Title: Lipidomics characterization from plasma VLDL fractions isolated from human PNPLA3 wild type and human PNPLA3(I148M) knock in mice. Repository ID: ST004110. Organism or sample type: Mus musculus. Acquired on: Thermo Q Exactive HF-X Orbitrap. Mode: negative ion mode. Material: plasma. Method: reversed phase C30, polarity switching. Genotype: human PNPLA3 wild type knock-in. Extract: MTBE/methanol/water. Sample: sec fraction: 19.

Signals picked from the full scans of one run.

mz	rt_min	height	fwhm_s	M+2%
249.0063	24.77	5.1e5	53	-
248.9450	24.77	4.7e5	41	-
891.8757	24.83	4.1e5	51	-
527.4674	24.84	4.3e6	349	-
863.8443	24.84	4.9e5	147	-
248.8999	24.89	1.2e6	23	-
514.4550	24.93	3.9e5	149	-
499.4363	24.97	2.8e6	282	-
513.4519	24.97	1.0e6	301	-
455.4116	24.97	3.3e5	92	-
248.9012	25.02	1.2e6	12	-
713.6218	25.03	3.8e5	175	-
570.5176	25.05	4.2e5	326	-
543.0277	25.06	4.3e5	143	-
485.4206	25.07	8.3e5	276	-
248.9045	25.09	8.8e5	10	-
813.5995	25.09	6.3e5	137	-
701.5858	25.09	5.2e5	209	-
808.7853	25.10	4.8e5	147	-
457.3891	25.12	5.6e5	149	-
249.0455	25.18	1.2e6	10	-
248.8973	25.18	7.7e5	14	-
248.9495	25.19	3.7e5	22	-
249.0418	25.28	6.4e5	10	-
367.1355	25.32	6.3e5	11	-
251.0917	25.32	5.3e5	7	-
201.0990	25.32	4.7e5	24	-
287.0990	25.32	3.7e5	16	-
375.0984	25.32	3.4e5	6	-
329.1085	25.34	1.0e7	8	2
215.1149	25.34	5.8e6	7	-
261.1208	25.34	3.5e6	7	-
299.0979	25.34	6.9e5	7	-
247.1054	25.34	6.3e5	300	-
656.8867	25.34	4.1e5	6	-
231.1100	25.34	4.1e5	6	-
343.1243	25.34	3.6e5	12	-
452.9237	25.35	1.1e6	6	-
588.8990	25.35	6.4e5	6	-
415.1571	25.35	4.0e5	7	-
